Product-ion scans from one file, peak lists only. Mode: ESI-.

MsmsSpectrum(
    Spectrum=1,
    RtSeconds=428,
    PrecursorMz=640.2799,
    masses=np.array([152.984, 152.991, 165.008, 277.978, 414.177, 431.195, 431.215, 554.255, 580.207, 597.261, 640.272]),
    heights=np.array([0.049, 0.151, 0.151, 0.041, 0.041, 0.098, 1.000, 0.098, 0.049, 0.151, 0.359])
)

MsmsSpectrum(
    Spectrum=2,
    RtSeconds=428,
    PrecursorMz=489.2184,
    masses=np.array([61.985, 78.954, 152.999, 261.956, 388.964, 431.212]),
    heights=np.array([0.069, 0.069, 1.000, 0.060, 0.060, 0.210])
)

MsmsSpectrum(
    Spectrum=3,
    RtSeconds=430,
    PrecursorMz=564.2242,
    masses=np.array([152.992, 156.990, 257.220, 262.005, 280.016, 301.211, 477.203, 564.231]),
    heights=np.array([0.932, 0.029, 0.029, 0.252, 0.117, 0.058, 0.272, 1.000])
)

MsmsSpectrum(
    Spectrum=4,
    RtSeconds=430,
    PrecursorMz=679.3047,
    masses=np.array([146.962, 315.029, 595.422, 597.292, 619.268]),
    heights=np.array([0.048, 0.055, 0.048, 1.000, 0.113])
)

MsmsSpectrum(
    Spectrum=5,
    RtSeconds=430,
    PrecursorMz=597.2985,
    masses=np.array([78.959, 152.991, 222.997, 241.006, 281.243, 315.044, 595.404, 597.299]),
    heights=np.array([0.011, 0.154, 0.011, 0.067, 0.097, 0.091, 0.011, 1.000])
)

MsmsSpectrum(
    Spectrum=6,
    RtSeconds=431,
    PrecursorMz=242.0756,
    masses=np.array([59.011, 61.983, 61.989, 197.019, 226.018]),
    heights=np.array([0.336, 0.164, 1.000, 0.144, 0.164])
)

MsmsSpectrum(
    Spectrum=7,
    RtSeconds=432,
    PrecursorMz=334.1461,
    masses=np.array([59.011, 61.982, 61.985, 71.013, 85.026, 89.024, 97.069, 130.058, 140.103, 166.931]),
    heights=np.array([1.000, 0.053, 0.218, 0.218, 0.053, 0.511, 0.044, 0.044, 0.107, 0.044])
)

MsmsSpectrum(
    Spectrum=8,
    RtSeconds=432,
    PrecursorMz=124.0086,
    masses=np.array([61.989]),
    heights=np.array([1.000])
)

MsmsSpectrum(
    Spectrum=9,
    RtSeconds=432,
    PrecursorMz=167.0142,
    masses=np.array([57.043, 59.969, 76.967, 79.955, 94.986, 111.042, 124.010]),
    heights=np.array([0.055, 0.063, 0.055, 1.000, 0.055, 0.055, 0.821])
)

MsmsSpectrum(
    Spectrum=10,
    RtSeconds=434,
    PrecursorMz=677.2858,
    masses=np.array([152.994, 315.036, 344.689, 593.386, 595.250, 595.274, 617.258]),
    heights=np.array([0.055, 0.018, 0.018, 0.018, 0.036, 1.000, 0.037])
)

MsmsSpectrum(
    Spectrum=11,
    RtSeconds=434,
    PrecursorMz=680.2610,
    masses=np.array([152.994, 315.041, 595.294, 597.306, 598.300, 680.263]),
    heights=np.array([0.020, 0.010, 1.000, 0.020, 0.065, 0.165])
)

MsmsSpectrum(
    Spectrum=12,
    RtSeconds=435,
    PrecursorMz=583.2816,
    masses=np.array([152.987, 152.993, 277.971, 315.049, 539.178, 583.286]),
    heights=np.array([0.089, 0.271, 0.078, 0.271, 0.078, 1.000])
)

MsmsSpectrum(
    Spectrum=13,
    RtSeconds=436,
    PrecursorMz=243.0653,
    masses=np.array([41.996, 59.010, 68.989, 79.016, 85.964, 107.050, 111.017, 112.985, 135.036, 140.038, 153.029, 172.001, 222.007, 223.783]),
    heights=np.array([0.447, 0.359, 0.088, 0.077, 0.077, 0.077, 0.179, 0.267, 0.077, 0.179, 1.000, 0.088, 0.267, 0.179])
)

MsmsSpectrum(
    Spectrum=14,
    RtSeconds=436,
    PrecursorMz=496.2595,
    masses=np.array([152.991, 243.047, 372.003, 407.936, 409.229]),
    heights=np.array([0.960, 0.030, 0.030, 0.034, 1.000])
)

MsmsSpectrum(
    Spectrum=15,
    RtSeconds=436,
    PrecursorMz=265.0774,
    masses=np.array([41.995, 57.031, 59.011, 61.984, 85.025, 112.986, 129.035, 160.039, 179.047, 182.909, 182.920, 192.995, 205.150]),
    heights=np.array([0.172, 0.197, 0.598, 0.598, 0.172, 0.172, 0.172, 0.402, 0.197, 0.197, 1.000, 0.172, 0.598])
)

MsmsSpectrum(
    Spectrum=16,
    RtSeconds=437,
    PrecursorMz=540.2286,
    masses=np.array([141.049, 152.992, 187.021, 205.984, 261.999, 280.009, 396.018, 453.190, 477.893, 540.224]),
    heights=np.array([0.068, 0.791, 0.068, 0.068, 0.158, 0.158, 0.068, 0.235, 0.068, 1.000])
)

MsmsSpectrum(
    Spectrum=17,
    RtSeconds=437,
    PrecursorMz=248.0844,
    masses=np.array([61.988, 114.019, 114.022]),
    heights=np.array([1.000, 0.329, 1.000])
)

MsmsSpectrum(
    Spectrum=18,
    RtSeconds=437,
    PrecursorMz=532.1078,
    masses=np.array([61.989, 143.984]),
    heights=np.array([1.000, 0.108])
)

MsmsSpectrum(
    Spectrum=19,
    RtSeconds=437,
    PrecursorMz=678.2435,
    masses=np.array([230.993, 277.202, 591.382, 593.273, 616.251]),
    heights=np.array([0.068, 0.077, 0.068, 1.000, 0.068])
)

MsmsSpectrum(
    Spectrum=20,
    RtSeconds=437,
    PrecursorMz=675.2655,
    masses=np.array([140.008, 239.241, 269.247, 315.046, 355.031, 413.218, 591.405, 593.263, 615.248]),
    heights=np.array([0.012, 0.030, 0.015, 0.030, 0.015, 0.030, 0.012, 1.000, 0.030])
)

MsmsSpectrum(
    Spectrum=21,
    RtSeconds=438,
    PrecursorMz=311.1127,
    masses=np.array([59.010, 61.985, 89.021, 125.025, 134.057, 159.040, 166.057, 177.048, 183.004, 188.929, 311.111]),
    heights=np.array([0.338, 0.841, 0.338, 0.145, 0.145, 0.166, 0.145, 0.166, 0.166, 0.166, 1.000])
)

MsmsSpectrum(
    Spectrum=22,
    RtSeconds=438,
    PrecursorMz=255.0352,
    masses=np.array([45.992, 61.984, 61.988, 66.005, 85.044, 93.029, 135.918, 154.942, 176.927, 191.078, 213.029, 219.021, 237.222]),
    heights=np.array([0.172, 0.401, 1.000, 0.197, 0.197, 0.172, 0.172, 0.197, 0.172, 0.172, 0.172, 0.401, 0.172])
)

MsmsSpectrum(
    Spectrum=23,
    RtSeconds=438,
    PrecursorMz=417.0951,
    masses=np.array([61.990]),
    heights=np.array([1.000])
)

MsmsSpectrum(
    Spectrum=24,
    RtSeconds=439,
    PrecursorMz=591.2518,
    masses=np.array([146.960, 152.994, 171.000, 192.981, 237.932, 304.057, 315.044, 355.010, 355.023, 431.209, 503.314, 547.146, 591.252]),
    heights=np.array([0.052, 0.264, 0.052, 0.104, 0.043, 0.043, 0.957, 0.052, 0.104, 0.104, 0.043, 0.043, 1.000])
)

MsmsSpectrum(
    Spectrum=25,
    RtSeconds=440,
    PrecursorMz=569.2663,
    masses=np.array([78.957, 152.992, 171.003, 222.997, 241.010, 253.215, 315.044]),
    heights=np.array([0.031, 1.000, 0.045, 0.058, 0.312, 0.349, 0.501])
)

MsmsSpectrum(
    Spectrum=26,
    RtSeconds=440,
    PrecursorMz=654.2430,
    masses=np.array([146.962, 262.981, 315.046, 532.922, 567.465, 569.265, 572.285, 654.246]),
    heights=np.array([0.022, 0.018, 0.044, 0.018, 0.044, 1.000, 0.044, 0.068])
)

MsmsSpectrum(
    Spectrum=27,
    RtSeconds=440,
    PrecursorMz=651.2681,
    masses=np.array([141.013, 152.994, 241.015, 277.241, 315.039, 337.009, 567.516, 569.268, 588.921, 591.231, 593.270]),
    heights=np.array([0.014, 0.053, 0.017, 0.014, 0.034, 0.017, 0.017, 1.000, 0.017, 0.070, 0.053])
)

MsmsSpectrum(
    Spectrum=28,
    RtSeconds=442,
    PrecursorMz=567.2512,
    masses=np.array([126.016, 152.994, 241.015, 251.196, 309.110, 380.819, 460.781, 529.387, 567.251]),
    heights=np.array([0.058, 0.338, 0.058, 0.202, 0.058, 0.058, 0.058, 0.058, 1.000])
)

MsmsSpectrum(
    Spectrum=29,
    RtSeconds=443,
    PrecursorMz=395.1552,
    masses=np.array([59.011, 61.992, 171.099, 196.039, 230.967]),
    heights=np.array([0.245, 0.500, 1.000, 0.745, 0.214])
)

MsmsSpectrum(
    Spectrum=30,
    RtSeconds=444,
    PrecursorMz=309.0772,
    masses=np.array([45.000, 59.020, 69.030, 85.027, 89.024, 100.018, 113.027, 124.065, 147.032, 161.039, 273.158]),
    heights=np.array([1.000, 0.490, 0.490, 0.490, 1.000, 0.490, 0.490, 0.428, 0.428, 0.490, 0.428])
)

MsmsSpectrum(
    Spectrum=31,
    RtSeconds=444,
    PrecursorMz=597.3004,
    masses=np.array([152.991, 241.015, 281.241, 315.046, 417.235, 595.405, 597.299]),
    heights=np.array([0.069, 0.050, 0.085, 0.035, 0.033, 0.005, 1.000])
)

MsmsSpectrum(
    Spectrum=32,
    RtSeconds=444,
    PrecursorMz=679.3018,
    masses=np.array([146.964, 380.954, 592.539, 597.299, 617.276]),
    heights=np.array([0.034, 0.034, 0.034, 1.000, 0.079])
)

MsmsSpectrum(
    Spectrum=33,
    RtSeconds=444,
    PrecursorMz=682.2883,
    masses=np.array([116.979, 567.322, 597.296, 597.310, 600.334, 638.279]),
    heights=np.array([0.052, 0.052, 0.350, 1.000, 0.122, 0.052])
)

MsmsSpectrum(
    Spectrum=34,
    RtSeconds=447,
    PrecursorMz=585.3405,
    masses=np.array([61.989, 78.957, 121.944, 152.999, 200.999, 241.011, 269.238, 315.041, 364.789, 405.223, 405.266, 423.235, 583.466, 585.334]),
    heights=np.array([0.034, 0.034, 0.015, 0.051, 0.015, 0.051, 0.087, 0.051, 0.017, 0.034, 0.070, 0.017, 0.017, 1.000])
)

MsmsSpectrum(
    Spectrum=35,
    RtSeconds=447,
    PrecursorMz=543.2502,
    masses=np.array([146.960, 146.968, 152.990, 227.200, 241.003, 315.040, 456.217, 533.847, 543.253]),
    heights=np.array([0.017, 0.017, 0.518, 0.349, 0.068, 0.151, 0.033, 0.014, 1.000])
)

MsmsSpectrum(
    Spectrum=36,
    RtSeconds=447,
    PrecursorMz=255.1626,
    masses=np.array([41.995, 59.014, 123.082, 149.094, 154.942, 193.147, 219.013]),
    heights=np.array([0.428, 1.000, 0.490, 0.428, 1.000, 0.490, 0.490])
)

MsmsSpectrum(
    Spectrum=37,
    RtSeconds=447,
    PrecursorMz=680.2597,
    masses=np.array([167.020, 529.995, 595.284, 646.307]),
    heights=np.array([0.049, 0.049, 1.000, 0.049])
)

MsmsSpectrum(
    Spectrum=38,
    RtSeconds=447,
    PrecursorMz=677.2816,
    masses=np.array([61.984, 241.003, 315.033, 315.043, 355.012, 355.046, 595.183, 595.283, 617.246, 642.509]),
    heights=np.array([0.015, 0.015, 0.017, 0.052, 0.017, 0.017, 0.017, 1.000, 0.017, 0.015])
)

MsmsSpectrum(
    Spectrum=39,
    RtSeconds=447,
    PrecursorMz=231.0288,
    masses=np.array([41.996, 59.012, 61.987, 65.012, 65.995, 90.005, 102.006, 117.020, 121.995, 130.085, 145.011, 161.012, 165.004, 171.103]),
    heights=np.array([0.604, 0.259, 0.090, 0.396, 0.200, 0.462, 1.000, 0.114, 0.328, 0.269, 0.203, 0.107, 0.131, 0.062])
)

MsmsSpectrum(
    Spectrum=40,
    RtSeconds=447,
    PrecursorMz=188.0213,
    masses=np.array([41.998, 61.983, 102.007, 126.050]),
    heights=np.array([1.000, 1.000, 0.428, 0.428])
)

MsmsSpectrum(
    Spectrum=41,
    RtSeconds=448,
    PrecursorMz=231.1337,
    masses=np.array([41.996, 59.011, 61.984, 65.996, 90.006, 102.008, 117.020, 121.993, 130.084, 161.003, 161.010, 165.004, 171.133, 188.014]),
    heights=np.array([0.116, 0.116, 0.057, 0.087, 0.087, 0.200, 0.057, 0.116, 1.000, 0.057, 0.087, 0.087, 0.087, 0.057])
)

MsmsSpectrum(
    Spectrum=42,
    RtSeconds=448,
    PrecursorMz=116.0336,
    masses=np.array([43.021, 59.014]),
    heights=np.array([0.329, 1.000])
)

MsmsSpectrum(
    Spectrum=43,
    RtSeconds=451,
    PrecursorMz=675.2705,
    masses=np.array([178.955, 315.054, 405.220, 576.431, 593.263]),
    heights=np.array([0.024, 0.058, 0.029, 0.024, 1.000])
)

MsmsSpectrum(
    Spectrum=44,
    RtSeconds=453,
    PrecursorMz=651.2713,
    masses=np.array([59.010, 61.989, 146.960, 152.991, 355.034, 569.268, 593.260]),
    heights=np.array([0.014, 0.043, 0.029, 0.029, 0.029, 1.000, 0.014])
)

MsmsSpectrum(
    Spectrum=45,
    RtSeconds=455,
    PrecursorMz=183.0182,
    masses=np.array([40.010, 41.997, 61.989, 68.998, 97.002, 109.016, 123.009, 153.008]),
    heights=np.array([0.109, 0.332, 1.000, 0.446, 0.223, 0.332, 0.223, 0.223])
)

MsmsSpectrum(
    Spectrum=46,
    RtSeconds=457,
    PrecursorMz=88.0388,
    masses=np.array([40.010, 40.012, 42.003]),
    heights=np.array([1.000, 1.000, 0.875])
)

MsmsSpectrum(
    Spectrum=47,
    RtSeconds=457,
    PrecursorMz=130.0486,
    masses=np.array([58.993, 88.039]),
    heights=np.array([0.017, 1.000])
)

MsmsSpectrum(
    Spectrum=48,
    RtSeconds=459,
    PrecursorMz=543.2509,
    masses=np.array([59.013, 128.028, 146.957, 152.998, 176.034, 176.045, 227.200, 240.995, 241.008, 300.953, 315.034, 363.193, 455.215, 543.252]),
    heights=np.array([0.046, 0.019, 0.023, 0.092, 0.023, 0.023, 0.242, 0.023, 0.046, 0.023, 0.023, 0.092, 0.023, 1.000])
)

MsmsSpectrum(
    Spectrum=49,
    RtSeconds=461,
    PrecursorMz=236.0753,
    masses=np.array([41.999, 45.991, 59.012, 61.987, 95.022, 119.032, 122.032, 147.028, 150.027, 162.037, 174.035, 190.034, 191.041, 192.049]),
    heights=np.array([0.011, 0.031, 0.028, 1.000, 0.018, 0.125, 0.121, 0.211, 0.037, 0.083, 0.015, 0.043, 0.090, 0.154])
)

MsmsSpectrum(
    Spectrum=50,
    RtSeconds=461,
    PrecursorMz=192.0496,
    masses=np.array([41.999, 59.013]),
    heights=np.array([1.000, 0.500])
)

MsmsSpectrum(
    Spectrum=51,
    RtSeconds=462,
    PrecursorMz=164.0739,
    masses=np.array([66.000, 66.006, 72.008, 91.054, 103.053, 147.035, 147.040]),
    heights=np.array([0.023, 0.117, 0.525, 0.071, 1.000, 0.023, 0.094])
)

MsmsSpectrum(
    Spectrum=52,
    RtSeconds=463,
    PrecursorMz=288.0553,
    masses=np.array([61.982, 61.989, 85.999, 115.052, 217.043]),
    heights=np.array([0.329, 1.000, 0.288, 0.671, 0.329])
)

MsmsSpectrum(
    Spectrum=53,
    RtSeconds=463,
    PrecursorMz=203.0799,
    masses=np.array([45.000, 59.010, 59.014, 61.986, 72.007, 74.024, 115.042, 116.046, 142.068, 143.106]),
    heights=np.array([0.045, 0.184, 0.316, 0.092, 0.092, 0.184, 0.045, 1.000, 0.137, 0.092])
)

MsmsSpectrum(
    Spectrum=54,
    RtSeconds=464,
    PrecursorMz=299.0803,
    masses=np.array([59.012, 61.986, 85.061, 91.017, 156.977, 173.006, 192.037, 192.051, 219.874, 223.022]),
    heights=np.array([0.162, 0.333, 0.033, 0.079, 0.040, 0.079, 0.040, 0.310, 0.033, 1.000])
)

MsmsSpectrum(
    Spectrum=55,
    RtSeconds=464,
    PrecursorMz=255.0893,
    masses=np.array([45.993, 59.011, 61.984, 121.030, 236.886]),
    heights=np.array([0.214, 0.245, 1.000, 0.214, 0.245])
)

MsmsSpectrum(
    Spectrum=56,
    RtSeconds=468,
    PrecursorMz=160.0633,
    masses=np.array([40.016, 42.033, 55.018, 59.009, 61.986, 68.052, 71.050, 72.042, 74.021, 84.043, 98.060, 104.036, 112.038, 130.048]),
    heights=np.array([0.012, 0.207, 0.444, 0.012, 0.094, 0.019, 0.500, 0.063, 1.000, 0.019, 0.227, 0.019, 0.205, 0.012])
)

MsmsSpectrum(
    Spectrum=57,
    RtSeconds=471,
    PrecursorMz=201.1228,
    masses=np.array([44.996, 59.011, 61.983, 99.013, 128.955, 138.939]),
    heights=np.array([0.012, 1.000, 0.013, 0.012, 0.012, 0.012])
)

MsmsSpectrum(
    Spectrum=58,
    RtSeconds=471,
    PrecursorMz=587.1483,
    masses=np.array([264.061, 282.079, 304.052, 490.949, 587.148]),
    heights=np.array([0.052, 1.000, 0.060, 0.052, 0.303])
)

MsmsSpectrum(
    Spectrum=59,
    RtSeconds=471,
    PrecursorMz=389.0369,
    masses=np.array([45.996, 59.010, 61.985, 165.035, 165.049, 172.018, 256.993, 271.111]),
    heights=np.array([0.172, 0.803, 1.000, 0.197, 0.197, 0.598, 0.197, 0.172])
)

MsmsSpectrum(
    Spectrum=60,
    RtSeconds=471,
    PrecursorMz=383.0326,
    masses=np.array([59.010, 61.982, 98.993, 133.008, 145.014, 224.992, 250.981, 282.079]),
    heights=np.array([1.000, 0.329, 0.288, 0.329, 0.329, 0.288, 0.329, 0.671])
)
